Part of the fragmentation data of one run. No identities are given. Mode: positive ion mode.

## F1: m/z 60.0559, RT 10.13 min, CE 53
W, below 10%: 55.0285
S, above 40% of base peak: 60.0560

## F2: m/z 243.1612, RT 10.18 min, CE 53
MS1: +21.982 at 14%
S, above 40% of base peak: 75.0757,122.0845

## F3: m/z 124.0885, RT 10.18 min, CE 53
W, below 10%: 61.0647
M, 10-40%: 59.0680,124.0886
S, above 40% of base peak: 75.0757,77.0913

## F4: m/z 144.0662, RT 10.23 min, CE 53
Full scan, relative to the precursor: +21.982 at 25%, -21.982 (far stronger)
M, 10-40%: 92.0021,107.8680,126.0147,139.9128,140.0778
S, above 40% of base peak: 98.0968

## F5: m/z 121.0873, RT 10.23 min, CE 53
M, 10-40%: 75.0757
S, above 40% of base peak: 74.0723

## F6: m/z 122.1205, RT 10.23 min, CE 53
S, above 40% of base peak: 75.0757

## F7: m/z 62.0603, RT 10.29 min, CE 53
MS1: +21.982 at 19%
M, 10-40%: 59.1986
S, above 40% of base peak: 62.0603

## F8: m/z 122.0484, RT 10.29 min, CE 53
S, above 40% of base peak: 75.0757

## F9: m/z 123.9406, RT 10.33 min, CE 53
W, below 10%: 61.0646
M, 10-40%: 59.0680,75.0757
S, above 40% of base peak: 77.0913

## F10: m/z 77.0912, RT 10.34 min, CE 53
M, 10-40%: 57.1432,59.0680,59.9835
S, above 40% of base peak: 77.0914

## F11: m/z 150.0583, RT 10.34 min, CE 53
M, 10-40%: 81.0763,132.0414
S, above 40% of base peak: 56.0499,61.0109,92.0033

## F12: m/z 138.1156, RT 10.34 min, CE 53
M, 10-40%: 51.0819,61.8970
S, above 40% of base peak: 91.1074,121.0653

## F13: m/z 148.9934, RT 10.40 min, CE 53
S, above 40% of base peak: 92.0022,122.9148

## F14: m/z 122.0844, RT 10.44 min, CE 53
M, 10-40%: 122.0846
S, above 40% of base peak: 75.0758

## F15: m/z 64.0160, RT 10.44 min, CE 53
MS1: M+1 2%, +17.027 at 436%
M, 10-40%: 51.9328
S, above 40% of base peak: 64.0184

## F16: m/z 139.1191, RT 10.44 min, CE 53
W, below 10%: 121.0392
M, 10-40%: 74.0867
S, above 40% of base peak: 92.1104

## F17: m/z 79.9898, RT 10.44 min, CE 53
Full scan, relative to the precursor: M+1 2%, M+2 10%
S, above 40% of base peak: 50.3262,51.1970,68.5445

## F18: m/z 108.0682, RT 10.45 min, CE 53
M, 10-40%: 67.0418,69.8814,84.9604
S, above 40% of base peak: 62.9998

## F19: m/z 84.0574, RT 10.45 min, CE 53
S, above 40% of base peak: 56.0499,60.8223

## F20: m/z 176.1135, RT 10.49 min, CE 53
W, below 10%: 85.0746,98.0780,100.0933,101.0695
S, above 40% of base peak: 111.0811,129.1048

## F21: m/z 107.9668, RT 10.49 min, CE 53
M, 10-40%: 66.0338,90.0338
S, above 40% of base peak: 62.9997

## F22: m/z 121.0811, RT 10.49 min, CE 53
W, below 10%: 92.0000,92.0049
M, 10-40%: 75.0756,121.0809
S, above 40% of base peak: 74.0723

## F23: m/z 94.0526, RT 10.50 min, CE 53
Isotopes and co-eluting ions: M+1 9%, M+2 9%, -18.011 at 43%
S, above 40% of base peak: 52.0186,53.0264,55.8945,57.0714,94.0525

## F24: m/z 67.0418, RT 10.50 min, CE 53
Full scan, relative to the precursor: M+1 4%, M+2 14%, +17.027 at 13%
S, above 40% of base peak: 56.6528,59.0071

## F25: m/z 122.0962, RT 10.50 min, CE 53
S, above 40% of base peak: 75.0757

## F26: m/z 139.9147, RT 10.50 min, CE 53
S, above 40% of base peak: 54.9001,70.0651,134.1111

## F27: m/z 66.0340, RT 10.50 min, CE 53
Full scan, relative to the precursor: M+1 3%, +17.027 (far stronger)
W, below 10%: 63.1396
S, above 40% of base peak: 66.0341

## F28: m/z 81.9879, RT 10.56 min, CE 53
M, 10-40%: 53.9979,55.0012,79.9224
S, above 40% of base peak: 54.0341,55.0375

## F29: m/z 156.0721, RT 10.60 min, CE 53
W, below 10%: 78.0674,91.0399,156.0730
M, 10-40%: 58.0655,107.0656,138.0488
S, above 40% of base peak: 60.0569,63.0177,109.0634

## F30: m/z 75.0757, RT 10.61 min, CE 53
W, below 10%: 52.4937,52.9494,53.5721,62.4181
S, above 40% of base peak: 75.0757

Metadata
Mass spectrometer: Thermo Q Exactive Orbitrap
Sample: run type: blank
Data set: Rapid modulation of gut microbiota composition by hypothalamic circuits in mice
